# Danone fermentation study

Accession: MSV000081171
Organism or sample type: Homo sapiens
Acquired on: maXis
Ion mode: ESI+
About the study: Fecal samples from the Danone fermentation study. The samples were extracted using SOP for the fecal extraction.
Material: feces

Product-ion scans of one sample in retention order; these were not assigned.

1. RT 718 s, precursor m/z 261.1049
dominant (>50%) at m/z 123.0425 / 133.1043 / 157.0612 / 160.9704 / 178.9804 / 198.9440 / 220.9317 / 226.1583 / 232.9254 / 236.0053 / 248.0900 / 249.1535 / 258.9148.
major (15-50%) at m/z 95.0781 / 202.9060.

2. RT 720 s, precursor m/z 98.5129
dominant (>50%) at m/z 86.9989 / 96.0068.
major (15-50%) at m/z 86.0058 / 95.0112.

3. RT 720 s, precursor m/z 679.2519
dominant (>50%) at m/z 337.1022 / 365.1369.
major (15-50%) at m/z 366.1364.
minor (4-15%) at m/z 150.0548 / 338.1001 / 404.8201 / 444.6873 / 525.3247 / 605.6819 / 609.8425.
trace (<4%) at m/z 215.0110 / 337.0603 / 338.4083 / 363.1110 / 365.0928 / 365.2802 / 365.6568 / 376.8519 / 378.1236 / 419.2000 / 485.0823 / 488.9361 / 512.6512 / 558.2278 / 560.7656 / 594.8607 / 613.6027 / 626.5255 / 633.9704 / 652.0675 / 659.6750.

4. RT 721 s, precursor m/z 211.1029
dominant (>50%) at m/z 149.0590.
major (15-50%) at m/z 105.0303.
minor (4-15%) at m/z 125.9778 / 150.0617 / 184.9256 / 188.9258 / 205.9760 / 208.9952.
trace (<4%) at m/z 88.0452 / 123.0459.

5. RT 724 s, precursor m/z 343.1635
dominant (>50%) at m/z 163.0742.
major (15-50%) at m/z 105.0325.
minor (4-15%) at m/z 164.0802.
trace (<4%) at m/z 284.0013 / 313.0739.

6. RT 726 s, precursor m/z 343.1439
dominant (>50%) at m/z 163.0743.
major (15-50%) at m/z 105.0320.
minor (4-15%) at m/z 149.0571 / 150.0630 / 164.0768.
trace (<4%) at m/z 91.0511 / 128.0234 / 130.9326 / 144.9048 / 145.0620 / 241.2168 / 257.0403 / 271.1044 / 283.0332 / 305.3694 / 309.2773.

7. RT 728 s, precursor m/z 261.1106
dominant (>50%) at m/z 261.1082.
minor (4-15%) at m/z 126.9773 / 172.9486 / 175.0093 / 176.9794 / 182.9122 / 199.0600 / 217.0742 / 221.1844 / 222.0102 / 247.9811.

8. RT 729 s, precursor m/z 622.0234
dominant (>50%) at m/z 622.0236.
major (15-50%) at m/z 269.9360 / 475.9991 / 540.0090.
minor (4-15%) at m/z 131.9454 / 163.0741 / 211.0960 / 223.9887 / 225.9294 / 228.9558 / 244.9292 / 249.8927 / 288.9453 / 309.9566 / 310.9290 / 331.9684 / 332.8057 / 337.0921 / 366.1286 / 400.3043 / 428.7045 / 436.0093 / 455.9901 / 458.0350 / 467.8375 / 474.4214 / 482.7111 / 493.9879 / 511.8958 / 536.7609 / 541.0354 / 558.0143 / 583.2017 / 599.0979 / 599.5506 / 602.6218.

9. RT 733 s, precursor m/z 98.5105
dominant (>50%) at m/z 87.0013 / 96.0070.
major (15-50%) at m/z 80.9726.

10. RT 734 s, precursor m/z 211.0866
dominant (>50%) at m/z 149.0595.
major (15-50%) at m/z 105.0335 / 150.0608.
minor (4-15%) at m/z 77.0352 / 89.0567 / 123.0494 / 149.0243 / 151.0685 / 165.1595 / 173.9109 / 181.9594 / 188.9284.
trace (<4%) at m/z 107.0499 / 142.9888 / 161.9842 / 164.0066 / 183.9713 / 204.9703.

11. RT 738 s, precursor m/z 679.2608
dominant (>50%) at m/z 337.1032 / 365.1361.
major (15-50%) at m/z 338.1066 / 366.1412.
minor (4-15%) at m/z 105.9270 / 163.0741 / 204.0828 / 251.9463 / 337.0603 / 365.0226 / 391.9351 / 438.0705 / 444.6827 / 449.6909 / 467.0263 / 502.9214 / 509.2710 / 535.3152 / 565.0421 / 579.3058 / 585.1987 / 591.6843 / 609.5081 / 635.8820 / 651.5552.
trace (<4%) at m/z 238.9979 / 267.0088 / 284.8674 / 340.0974 / 366.9728 / 377.0496 / 386.8820 / 392.0879 / 402.7732 / 447.0045 / 576.7653.

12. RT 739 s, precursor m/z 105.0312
dominant (>50%) at m/z 105.0325.
minor (4-15%) at m/z 77.0356 / 95.0466.

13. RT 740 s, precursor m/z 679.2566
dominant (>50%) at m/z 365.1350.
major (15-50%) at m/z 337.1015 / 366.1341.
minor (4-15%) at m/z 337.0651 / 338.0421 / 338.1133 / 367.1348.
trace (<4%) at m/z 105.0316 / 149.0588 / 163.0721 / 164.0804 / 215.0215 / 243.1044 / 284.0208 / 304.8486 / 354.1993 / 365.0898 / 378.9260 / 451.9528 / 465.3966 / 469.0353 / 469.0833 / 483.9213 / 500.8300 / 508.9906 / 547.9806 / 570.9323 / 585.5394 / 595.9213 / 608.9469 / 637.3631.

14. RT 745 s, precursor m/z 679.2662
dominant (>50%) at m/z 365.1348.
major (15-50%) at m/z 337.1029 / 366.1387.
minor (4-15%) at m/z 367.1497.
trace (<4%) at m/z 94.9703 / 163.0710 / 177.9853 / 244.1022 / 336.2354 / 337.3103 / 338.1094 / 354.2690 / 361.9707 / 365.0798 / 367.1001 / 418.7720 / 449.7195 / 496.9330 / 534.4056 / 555.5145 / 578.7999 / 590.5432 / 598.9594 / 632.5362 / 637.5356.

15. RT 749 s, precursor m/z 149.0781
dominant (>50%) at m/z 105.0329.
minor (4-15%) at m/z 97.9901 / 106.0386 / 108.9782 / 130.9992 / 138.0469.

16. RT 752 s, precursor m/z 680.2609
dominant (>50%) at m/z 337.1049 / 365.1353.
major (15-50%) at m/z 366.1399.
minor (4-15%) at m/z 149.0573 / 163.0807 / 338.0749 / 338.1070 / 403.0096 / 447.7708 / 484.2001 / 501.7767 / 672.0163.
trace (<4%) at m/z 162.8984 / 243.1000 / 260.8555 / 262.1125 / 283.0270 / 309.8552 / 365.0454 / 380.8636 / 420.7824 / 432.0965 / 438.0018 / 438.6628 / 447.8680 / 498.7319 / 508.3898 / 520.7698 / 538.3743 / 551.6950 / 560.6672 / 562.8481 / 588.0134 / 613.1947 / 633.5142 / 666.6059.

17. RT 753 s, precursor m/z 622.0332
dominant (>50%) at m/z 622.0281.
minor (4-15%) at m/z 105.0338 / 163.0725 / 185.9485 / 195.0101 / 212.9140 / 222.9617 / 227.9552 / 243.9445 / 245.9253 / 247.9278 / 248.9205 / 259.9584 / 274.9381 / 287.9402 / 312.8485 / 350.9597 / 357.1084 / 416.0017 / 418.9166 / 426.8470 / 450.9502 / 455.9906 / 486.2341 / 494.7377 / 506.8730 / 525.1763 / 528.9968 / 540.0094 / 552.9134 / 556.4175 / 560.2035 / 568.5735 / 579.4206 / 587.7156 / 601.2335.

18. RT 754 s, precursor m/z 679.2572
dominant (>50%) at m/z 365.1347.
major (15-50%) at m/z 337.1029 / 366.1363.
minor (4-15%) at m/z 338.1039.
trace (<4%) at m/z 149.0581 / 195.2075 / 249.0241 / 361.7868 / 364.0013 / 367.1347 / 387.9885 / 410.8994 / 416.2955 / 490.9138 / 522.1388 / 528.4860 / 580.5394 / 637.5328.

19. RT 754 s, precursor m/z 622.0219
dominant (>50%) at m/z 622.0220.
major (15-50%) at m/z 105.0328 / 185.9487.
minor (4-15%) at m/z 149.0701 / 161.9266 / 162.9388 / 238.9922 / 245.9371 / 247.9359 / 248.9317 / 281.8003 / 284.1290 / 290.0124 / 329.9517 / 331.9425 / 332.0160 / 332.9419 / 337.1050 / 339.1055 / 353.9426 / 365.1465 / 370.8512 / 376.7735 / 384.9375 / 430.4215 / 455.2722 / 456.2061 / 479.2075 / 486.7802 / 558.0110 / 562.8211 / 571.0273 / 581.7579 / 593.1067 / 593.3532 / 600.3820.

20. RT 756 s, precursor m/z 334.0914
dominant (>50%) at m/z 149.0590.
major (15-50%) at m/z 150.0627.
minor (4-15%) at m/z 105.0332 / 151.0677 / 334.0949.
trace (<4%) at m/z 98.9846 / 168.9954 / 215.0229 / 301.0229 / 310.8394 / 310.9905 / 332.2030.

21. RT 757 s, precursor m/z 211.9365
dominant (>50%) at m/z 149.0582.
major (15-50%) at m/z 105.0314.
minor (4-15%) at m/z 84.9596 / 89.0601 / 95.0491 / 131.0766 / 143.1127 / 150.0641 / 161.0563.
trace (<4%) at m/z 106.0366 / 125.9844 / 143.9934 / 151.0271 / 153.9597 / 162.0090 / 188.9245 / 195.1187.

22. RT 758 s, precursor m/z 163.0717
dominant (>50%) at m/z 163.0743.
major (15-50%) at m/z 105.0324.
minor (4-15%) at m/z 105.0107 / 117.9828 / 128.9598 / 137.9729 / 138.9824 / 139.9837 / 149.0487.
trace (<4%) at m/z 84.9522 / 113.9605 / 117.0481 / 119.9573 / 152.0408.

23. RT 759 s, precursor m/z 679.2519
dominant (>50%) at m/z 365.1356.
major (15-50%) at m/z 337.1047 / 366.1390.
minor (4-15%) at m/z 338.1047 / 367.1433.
trace (<4%) at m/z 223.0614 / 243.0921 / 285.0211 / 285.0643 / 313.0520 / 336.9894 / 337.2199 / 338.8176 / 339.1110 / 344.8412 / 348.9164 / 358.2421 / 366.0532 / 384.3428 / 405.7867 / 415.3271 / 430.9376 / 432.8065 / 444.7305 / 455.1002 / 460.0249 / 507.4495 / 526.0035 / 527.9596 / 530.1904 / 540.1187 / 547.0826 / 552.6541 / 649.9511 / 652.6446 / 658.0336.

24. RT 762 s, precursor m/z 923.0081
dominant (>50%) at m/z 789.9894 / 923.0127.
major (15-50%) at m/z 247.9328 / 565.9626 / 677.9747.
minor (4-15%) at m/z 229.9197 / 245.9375 / 248.9153 / 249.9265 / 250.9120 / 291.9377 / 319.9317 / 321.9279 / 339.9362 / 342.9195 / 433.9398 / 453.9492 / 545.9587 / 563.9736 / 566.9590 / 678.9840 / 790.9880.
trace (<4%) at m/z 256.9645 / 259.9377 / 266.9241 / 299.9283 / 431.9512 / 451.9566 / 543.9594.

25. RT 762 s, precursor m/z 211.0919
dominant (>50%) at m/z 149.0604.
major (15-50%) at m/z 105.0308.
minor (4-15%) at m/z 106.0385 / 150.0615 / 186.9369 / 205.1316 / 211.0947.
trace (<4%) at m/z 83.9721 / 170.9162 / 181.0347 / 188.1210 / 188.9233.

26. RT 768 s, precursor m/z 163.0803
dominant (>50%) at m/z 105.0323.
minor (4-15%) at m/z 106.0364 / 117.9779 / 132.0379 / 139.9759 / 155.0647.

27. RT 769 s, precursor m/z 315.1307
dominant (>50%) at m/z 149.0594.
minor (4-15%) at m/z 105.0321 / 150.0644.

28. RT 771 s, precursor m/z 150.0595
dominant (>50%) at m/z 105.0311 / 150.0620.
minor (4-15%) at m/z 93.0690 / 106.0403 / 107.0390 / 132.0015 / 137.0319 / 140.0343.

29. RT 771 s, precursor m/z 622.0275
dominant (>50%) at m/z 622.0242.
minor (4-15%) at m/z 105.0274 / 136.9235 / 165.9355 / 184.9667 / 190.9761 / 215.0629 / 228.9040 / 245.9338 / 250.9117 / 265.9431 / 279.1603 / 312.0192 / 337.1089 / 350.2260 / 386.7505 / 414.9675 / 418.7771 / 425.3175 / 434.0783 / 435.9854 / 436.9910 / 460.4090 / 477.9875 / 512.8698 / 518.9381 / 520.6907 / 522.7174 / 524.9367 / 526.8604 / 531.0163 / 539.9907 / 546.9769 / 552.9000 / 564.7094 / 580.9110.

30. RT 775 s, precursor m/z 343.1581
dominant (>50%) at m/z 163.0751.
major (15-50%) at m/z 105.0323.
minor (4-15%) at m/z 149.0606 / 164.0783.
trace (<4%) at m/z 106.0339 / 163.8817 / 165.0793 / 244.9514 / 265.0063 / 269.7188 / 341.0196.

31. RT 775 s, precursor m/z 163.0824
dominant (>50%) at m/z 105.0328.
major (15-50%) at m/z 95.0524.
minor (4-15%) at m/z 121.0036 / 122.0163 / 133.0076 / 139.9628 / 139.9803.

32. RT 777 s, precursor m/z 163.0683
dominant (>50%) at m/z 105.0328.
minor (4-15%) at m/z 78.0407 / 103.0321 / 106.0377 / 116.9801 / 119.0000 / 126.8571 / 139.9798 / 153.0511.

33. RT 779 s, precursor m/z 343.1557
dominant (>50%) at m/z 163.0741.
major (15-50%) at m/z 105.0336 / 164.0779.
minor (4-15%) at m/z 149.0565 / 244.9524.
trace (<4%) at m/z 106.0359 / 163.0299 / 165.0773 / 257.0179 / 283.0240 / 295.3463 / 320.9031.

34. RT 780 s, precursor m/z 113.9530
dominant (>50%) at m/z 90.9462.
major (15-50%) at m/z 100.9430 / 102.1138 / 108.9567.
minor (4-15%) at m/z 85.0730 / 102.9548.

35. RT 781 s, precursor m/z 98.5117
dominant (>50%) at m/z 96.0087.
major (15-50%) at m/z 87.0020.
minor (4-15%) at m/z 80.9735 / 82.9917 / 92.9115.

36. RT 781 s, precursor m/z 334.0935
dominant (>50%) at m/z 149.0584.
major (15-50%) at m/z 150.0623.
minor (4-15%) at m/z 334.0970.
trace (<4%) at m/z 89.0594 / 105.0337 / 106.0394 / 170.9238.
